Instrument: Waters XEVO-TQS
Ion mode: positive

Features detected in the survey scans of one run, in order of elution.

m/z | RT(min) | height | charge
421.443 | 7.58 | 2.0e6 | -
506.126 | 7.58 | 1.1e6 | -
385.726 | 7.58 | 8.5e5 | -
385.854 | 7.58 | 8.2e5 | -
120.156 | 7.58 | 8.0e5 | -
424.067 | 7.58 | 7.3e5 | -
528.080 | 7.58 | 7.2e5 | -
278.576 | 7.58 | 7.1e5 | -
571.606 | 7.58 | 7.1e5 | -
537.554 | 7.58 | 6.0e5 | -
564.117 | 7.63 | 1.7e6 | -
563.541 | 7.63 | 1.0e6 | -
563.797 | 7.63 | 9.5e5 | -
161.633 | 7.63 | 8.3e5 | -
509.006 | 7.68 | 1.1e6 | -
510.094 | 7.68 | 9.5e5 | -
507.854 | 7.74 | 2.7e6 | -
507.278 | 7.74 | 2.3e6 | -
505.549 | 7.74 | 1.1e6 | -
135.902 | 7.74 | 9.5e5 | -
395.711 | 7.74 | 9.1e5 | -
359.995 | 7.74 | 7.6e5 | -
507.790 | 7.79 | 2.6e6 | -
507.470 | 7.79 | 2.3e6 | -
422.723 | 7.79 | 1.4e6 | -
279.088 | 7.79 | 1.3e6 | -
278.896 | 7.79 | 1.2e6 | -
508.494 | 7.79 | 1.1e6 | -
520.527 | 7.79 | 9.7e5 | -
528.336 | 7.79 | 9.0e5 | -
336.760 | 7.79 | 8.2e5 | -
120.092 | 7.79 | 7.6e5 | -
536.785 | 7.79 | 6.0e5 | -
478.666 | 7.84 | 1.0e6 | -
507.342 | 7.89 | 2.0e6 | -
465.416 | 7.89 | 1.6e6 | -
279.024 | 7.89 | 1.4e6 | -
422.851 | 7.89 | 1.3e6 | -
347.513 | 7.89 | 9.4e5 | -
466.888 | 7.89 | 9.1e5 | -
466.952 | 7.89 | 7.8e5 | -
181.027 | 7.89 | 6.9e5 | -
501.325 | 7.95 | 1.1e6 | -
508.622 | 7.95 | 1.1e6 | -
489.867 | 7.95 | 1.0e6 | -
493.964 | 7.95 | 8.4e5 | -
491.084 | 7.95 | 7.2e5 | -
507.918 | 8.00 | 2.8e6 | -
564.181 | 8.00 | 1.2e6 | -
505.934 | 8.00 | 1.2e6 | -
360.123 | 8.00 | 7.2e5 | -
501.261 | 8.05 | 1.3e6 | -
278.960 | 8.05 | 1.3e6 | -
508.302 | 8.05 | 1.2e6 | -
505.485 | 8.05 | 1.1e6 | -
501.197 | 8.05 | 9.8e5 | -
507.406 | 8.10 | 2.9e6 | -
117.531 | 8.10 | 2.7e6 | -
527.696 | 8.10 | 9.6e5 | -
385.918 | 8.10 | 7.9e5 | -
456.711 | 8.10 | 7.8e5 | -
505.677 | 8.10 | 6.8e5 | -
564.117 | 8.18 | 9.6e5 | -
599.002 | 8.18 | 9.1e5 | -
508.686 | 8.18 | 8.4e5 | -
507.150 | 8.23 | 1.2e6 | -
164.641 | 8.23 | 1.1e6 | -
164.577 | 8.23 | 9.5e5 | -
428.163 | 8.23 | 9.3e5 | -
421.443 | 8.23 | 8.3e5 | -
395.455 | 8.28 | 1.2e6 | -
164.897 | 8.28 | 1.1e6 | -
527.632 | 8.28 | 1.1e6 | -
347.961 | 8.28 | 1.0e6 | -
466.632 | 8.28 | 9.4e5 | -
278.768 | 8.28 | 8.4e5 | -
508.174 | 8.33 | 1.9e6 | -
493.452 | 8.33 | 1.2e6 | -
563.669 | 8.33 | 6.4e5 | -
465.608 | 8.39 | 3.1e6 | -
359.291 | 8.39 | 2.1e6 | -
358.458 | 8.39 | 1.4e6 | -
396.095 | 8.39 | 1.1e6 | -
508.750 | 8.39 | 9.0e5 | -
422.531 | 8.39 | 8.8e5 | -
422.211 | 8.44 | 2.3e6 | -
527.888 | 8.44 | 1.9e6 | -
493.324 | 8.44 | 1.6e6 | -
164.961 | 8.44 | 1.5e6 | -
564.245 | 8.44 | 1.5e6 | -
165.025 | 8.44 | 1.1e6 | -
528.080 | 8.44 | 9.5e5 | -
124.060 | 8.49 | 1.2e6 | -
166.690 | 8.49 | 1.1e6 | -
599.066 | 8.49 | 1.1e6 | -
500.621 | 8.49 | 1.1e6 | -
500.557 | 8.55 | 1.3e6 | -
563.989 | 8.55 | 1.2e6 | -
124.124 | 8.55 | 1.1e6 | -
514.447 | 8.55 | 8.5e5 | -
318.837 | 8.55 | 7.0e5 | -
396.031 | 8.60 | 1.3e6 | -
359.355 | 8.60 | 1.2e6 | -
385.662 | 8.60 | 1.2e6 | -
123.804 | 8.60 | 1.1e6 | -
430.660 | 8.60 | 1.1e6 | -
508.430 | 8.60 | 1.0e6 | -
279.216 | 8.60 | 7.2e5 | -
456.519 | 8.60 | 7.0e5 | -
501.197 | 8.65 | 1.6e6 | -
430.276 | 8.70 | 1.3e6 | -
124.188 | 8.70 | 1.1e6 | -
278.960 | 8.70 | 8.9e5 | -
262.958 | 8.70 | 8.0e5 | -
423.171 | 8.70 | 7.2e5 | -
181.027 | 8.76 | 2.0e6 | -
278.704 | 8.76 | 1.2e6 | -
571.926 | 8.76 | 1.1e6 | -
531.537 | 8.76 | 9.5e5 | -
123.868 | 8.76 | 8.3e5 | -
348.089 | 8.76 | 7.5e5 | -
456.839 | 8.81 | 1.2e6 | -
385.790 | 8.81 | 1.2e6 | -
430.340 | 8.81 | 1.2e6 | -
528.016 | 8.81 | 1.1e6 | -
572.310 | 8.81 | 8.6e5 | -
386.238 | 8.81 | 8.5e5 | -
166.626 | 8.81 | 8.1e5 | -
501.069 | 8.86 | 1.7e6 | -
508.366 | 8.86 | 1.3e6 | -
527.760 | 8.86 | 1.3e6 | -
427.843 | 8.86 | 1.2e6 | -
528.144 | 8.86 | 1.2e6 | -
395.455 | 8.86 | 1.1e6 | -
438.789 | 8.86 | 1.0e6 | -
508.494 | 8.86 | 9.2e5 | -
408.065 | 8.91 | 9.3e5 | -
456.711 | 8.97 | 2.5e6 | -
501.133 | 8.97 | 1.4e6 | -
385.598 | 8.97 | 1.1e6 | -
564.309 | 8.97 | 1.1e6 | -
164.833 | 8.97 | 9.6e5 | -
385.918 | 8.97 | 9.3e5 | -
500.493 | 8.97 | 7.8e5 | -
337.080 | 8.97 | 6.8e5 | -
422.915 | 8.97 | 5.6e5 | -
507.214 | 9.02 | 1.9e6 | -
527.824 | 9.02 | 1.4e6 | -
508.238 | 9.02 | 1.3e6 | -
599.130 | 9.02 | 1.2e6 | -
466.376 | 9.02 | 1.2e6 | -
527.952 | 9.02 | 1.1e6 | -
456.775 | 9.02 | 1.0e6 | -
500.813 | 9.02 | 9.6e5 | -
427.459 | 9.02 | 7.6e5 | -
230.442 | 9.07 | 1.8e6 | -
571.862 | 9.07 | 1.2e6 | -
527.504 | 9.07 | 1.1e6 | -
456.455 | 9.07 | 9.3e5 | -
395.519 | 9.07 | 8.7e5 | -
505.742 | 9.07 | 7.1e5 | -
360.891 | 9.07 | 7.0e5 | -
396.159 | 9.07 | 6.9e5 | -
580.631 | 9.07 | 6.7e5 | -
422.787 | 9.07 | 6.7e5 | -
500.877 | 9.13 | 1.9e6 | -
456.903 | 9.13 | 1.3e6 | -
500.557 | 9.13 | 1.3e6 | -
537.106 | 9.18 | 1.4e6 | -
571.798 | 9.18 | 1.3e6 | -
395.711 | 9.18 | 1.2e6 | -
164.961 | 9.18 | 1.2e6 | -
564.181 | 9.18 | 1.1e6 | -
422.659 | 9.18 | 9.4e5 | -
528.336 | 9.18 | 8.3e5 | -
467.080 | 9.18 | 7.6e5 | -
278.896 | 9.18 | 6.0e5 | -
500.685 | 9.23 | 1.7e6 | -
429.444 | 9.23 | 1.5e6 | -
396.031 | 9.23 | 1.0e6 | -
599.002 | 9.28 | 1.1e6 | -
359.611 | 9.28 | 9.4e5 | -
422.723 | 9.28 | 8.3e5 | -
501.517 | 9.28 | 7.4e5 | -
358.394 | 9.34 | 1.4e6 | -
423.043 | 9.34 | 1.3e6 | -
457.095 | 9.34 | 1.1e6 | -
430.532 | 9.34 | 8.3e5 | -
402.752 | 9.34 | 7.7e5 | -
159.073 | 9.34 | 6.8e5 | -
214.760 | 9.39 | 8.8e5 | -
421.763 | 9.44 | 2.3e6 | -
119.836 | 9.44 | 2.0e6 | -
200.166 | 9.44 | 1.2e6 | -
385.854 | 9.44 | 8.9e5 | -
140.190 | 9.49 | 6.7e6 | -
140.894 | 9.49 | 1.4e6 | -
118.427 | 9.49 | 1.3e6 | -
181.283 | 9.49 | 1.2e6 | -
119.515 | 9.49 | 1.1e6 | -
297.779 | 9.49 | 1.1e6 | -
149.855 | 9.49 | 7.7e5 | -
148.959 | 9.55 | 3.6e6 | -
564.117 | 9.55 | 1.7e6 | -
117.531 | 9.55 | 1.4e6 | -
140.830 | 9.55 | 1.3e6 | -
199.718 | 9.55 | 1.1e6 | -
466.696 | 9.55 | 8.2e5 | -
315.509 | 9.55 | 8.1e5 | -
97.881 | 9.55 | 7.9e5 | -
431.812 | 9.55 | 7.3e5 | -
140.254 | 9.60 | 4.2e6 | -
230.762 | 9.60 | 3.1e6 | -
140.318 | 9.60 | 2.2e6 | -
157.600 | 9.60 | 1.7e6 | -
508.238 | 9.60 | 1.5e6 | -
493.388 | 9.60 | 1.2e6 | -
191.205 | 9.60 | 1.1e6 | -
139.614 | 9.65 | 7.1e6 | -
139.422 | 9.65 | 2.9e6 | -
157.792 | 9.65 | 2.5e6 | -
157.664 | 9.65 | 2.5e6 | -
157.536 | 9.65 | 2.1e6 | -
180.643 | 9.65 | 1.9e6 | -
180.579 | 9.65 | 1.8e6 | -
199.782 | 9.65 | 1.8e6 | -
256.621 | 9.65 | 1.7e6 | -
180.771 | 9.65 | 1.6e6 | -
257.005 | 9.65 | 1.6e6 | -
199.846 | 9.65 | 1.5e6 | -
466.952 | 9.65 | 1.4e6 | -
279.152 | 9.65 | 1.3e6 | -
297.971 | 9.65 | 1.2e6 | -
315.829 | 9.65 | 1.0e6 | -
598.746 | 9.65 | 8.0e5 | -
157.984 | 9.71 | 2.7e6 | -
157.920 | 9.71 | 2.1e6 | -
158.048 | 9.71 | 2.0e6 | -
167.138 | 9.71 | 1.9e6 | -
158.176 | 9.71 | 1.9e6 | -
181.155 | 9.71 | 1.7e6 | -
158.240 | 9.71 | 1.5e6 | -
508.174 | 9.71 | 1.1e6 | -
563.925 | 9.71 | 9.7e5 | -
385.470 | 9.71 | 7.7e5 | -
139.486 | 9.76 | 6.0e6 | -
158.112 | 9.76 | 2.7e6 | -
180.707 | 9.76 | 2.7e6 | -
500.941 | 9.76 | 2.0e6 | -
180.835 | 9.76 | 1.9e6 | -
256.749 | 9.76 | 1.7e6 | -
256.685 | 9.76 | 1.3e6 | -
256.429 | 9.76 | 1.2e6 | -
214.888 | 9.76 | 1.2e6 | -
215.080 | 9.76 | 1.1e6 | -
278.512 | 9.76 | 1.1e6 | -
199.526 | 9.76 | 9.0e5 | -
230.954 | 9.81 | 3.3e6 | -
157.728 | 9.81 | 2.1e6 | -
180.963 | 9.81 | 1.8e6 | -
257.133 | 9.81 | 1.5e6 | -
256.557 | 9.81 | 1.5e6 | -
98.009 | 9.81 | 1.4e6 | -
456.775 | 9.81 | 1.2e6 | -
669.859 | 9.81 | 1.1e6 | -
537.042 | 9.81 | 8.9e5 | -
198.886 | 9.81 | 7.9e5 | -
139.550 | 9.86 | 5.7e6 | -
157.856 | 9.86 | 2.0e6 | -
190.949 | 9.86 | 1.7e6 | -
159.009 | 9.86 | 1.5e6 | -
166.562 | 9.86 | 1.5e6 | -
158.945 | 9.86 | 1.3e6 | -
256.877 | 9.86 | 1.3e6 | -
117.787 | 9.92 | 4.1e6 | -
119.964 | 9.92 | 2.8e6 | -
359.034 | 9.92 | 2.1e6 | -
119.708 | 9.92 | 2.1e6 | -
256.941 | 9.92 | 2.1e6 | -
181.027 | 9.92 | 2.1e6 | -
181.219 | 9.92 | 1.9e6 | -
181.091 | 9.92 | 1.8e6 | -
166.690 | 9.92 | 1.7e6 | -
358.458 | 9.92 | 1.7e6 | -
256.813 | 9.92 | 1.6e6 | -
256.493 | 9.92 | 1.6e6 | -
119.579 | 9.92 | 1.5e6 | -
528.208 | 9.92 | 1.4e6 | -
200.102 | 9.92 | 1.2e6 | -
149.343 | 9.92 | 1.0e6 | -
149.279 | 9.92 | 8.2e5 | -
430.148 | 9.97 | 2.2e6 | -
191.141 | 9.97 | 1.2e6 | -
199.654 | 9.97 | 1.2e6 | -
278.832 | 9.97 | 1.2e6 | -
493.324 | 9.97 | 1.1e6 | -
359.355 | 9.97 | 9.7e5 | -
190.629 | 9.97 | 9.3e5 | -
456.391 | 9.97 | 7.9e5 | -
456.455 | 9.97 | 7.8e5 | -
120.156 | 10.02 | 2.3e6 | -
149.215 | 10.02 | 2.0e6 | -
157.472 | 10.02 | 1.6e6 | -
456.903 | 10.02 | 1.3e6 | -
255.789 | 10.02 | 1.2e6 | -
466.376 | 10.02 | 8.2e5 | -
218.920 | 10.02 | 7.1e5 | -
429.700 | 10.07 | 2.4e6 | -
120.028 | 10.07 | 2.1e6 | -
456.967 | 10.07 | 1.8e6 | -
501.389 | 10.07 | 1.6e6 | -
191.205 | 10.07 | 1.5e6 | -
505.742 | 10.07 | 1.1e6 | -
490.892 | 10.07 | 1.0e6 | -
599.194 | 10.07 | 9.2e5 | -
492.620 | 10.13 | 1.4e6 | -
423.107 | 10.13 | 1.2e6 | -
263.022 | 10.13 | 7.2e5 | -
385.662 | 10.13 | 6.4e5 | -
359.099 | 10.18 | 2.7e6 | -
394.431 | 10.18 | 1.4e6 | -
199.974 | 10.18 | 1.4e6 | -
456.647 | 10.18 | 1.3e6 | -
599.578 | 10.18 | 1.3e6 | -
430.404 | 10.18 | 1.2e6 | -
564.117 | 10.18 | 1.2e6 | -
395.455 | 10.18 | 1.1e6 | -
501.325 | 10.18 | 8.7e5 | -
422.851 | 10.18 | 6.2e5 | -
358.778 | 10.23 | 2.6e6 | -
359.227 | 10.23 | 1.8e6 | -
180.899 | 10.23 | 1.6e6 | -
199.910 | 10.23 | 1.5e6 | -
358.394 | 10.23 | 1.0e6 | -
571.734 | 10.23 | 9.5e5 | -
230.826 | 10.29 | 3.7e6 | -
395.583 | 10.29 | 1.2e6 | -
456.839 | 10.29 | 1.1e6 | -
505.934 | 10.29 | 9.8e5 | -
395.967 | 10.29 | 8.3e5 | -
396.159 | 10.29 | 8.3e5 | -
564.053 | 10.29 | 7.2e5 | -
119.772 | 10.34 | 2.9e6 | -
279.024 | 10.34 | 1.2e6 | -
500.429 | 10.34 | 7.9e5 | -
527.888 | 10.39 | 1.7e6 | -
507.342 | 10.39 | 1.2e6 | -
396.287 | 10.39 | 9.3e5 | -
429.380 | 10.39 | 9.0e5 | -
374.909 | 10.39 | 7.8e5 | -
571.926 | 10.44 | 2.3e6 | -
466.056 | 10.44 | 2.0e6 | -
119.900 | 10.44 | 1.9e6 | -
166.626 | 10.44 | 1.5e6 | -
359.355 | 10.44 | 1.5e6 | -
528.272 | 10.44 | 1.3e6 | -
429.636 | 10.50 | 1.8e6 | -
278.640 | 10.50 | 1.2e6 | -
527.696 | 10.50 | 1.0e6 | -
385.982 | 10.50 | 9.7e5 | -
490.700 | 10.50 | 9.5e5 | -
121.756 | 10.50 | 7.2e5 | -
492.684 | 10.55 | 2.0e6 | -
421.443 | 10.55 | 1.5e6 | -
507.662 | 10.55 | 1.4e6 | -
120.284 | 10.55 | 9.3e5 | -
432.324 | 10.55 | 6.6e5 | -
359.163 | 10.60 | 2.9e6 | -
457.031 | 10.60 | 9.6e5 | -
506.126 | 10.60 | 7.0e5 | -
527.568 | 10.65 | 1.3e6 | -
572.118 | 10.65 | 1.1e6 | -
432.772 | 10.65 | 1.1e6 | -
262.702 | 10.65 | 7.7e5 | -
230.698 | 10.71 | 3.3e6 | -
500.493 | 10.71 | 9.8e5 | -
279.088 | 10.71 | 9.3e5 | -
493.964 | 10.71 | 9.2e5 | -
466.440 | 10.71 | 7.4e5 | -
190.757 | 10.71 | 6.5e5 | -
231.210 | 10.76 | 2.6e6 | -
148.639 | 10.76 | 2.0e6 | -
500.749 | 10.76 | 1.5e6 | -
438.789 | 10.76 | 1.3e6 | -
508.174 | 10.76 | 1.1e6 | -
508.238 | 10.76 | 9.9e5 | -
119.515 | 10.76 | 9.6e5 | -
466.760 | 10.76 | 7.0e5 | -
571.670 | 10.76 | 7.0e5 | -
467.016 | 10.76 | 6.8e5 | -
466.824 | 10.81 | 1.0e6 | -
527.632 | 10.81 | 9.7e5 | -
490.187 | 10.81 | 8.9e5 | -
573.078 | 10.81 | 6.5e5 | -
502.029 | 10.81 | 6.4e5 | -
507.470 | 10.87 | 1.3e6 | -
599.002 | 10.92 | 1.4e6 | -
191.013 | 10.92 | 1.3e6 | -
395.711 | 10.92 | 1.2e6 | -
278.832 | 10.92 | 7.7e5 | -
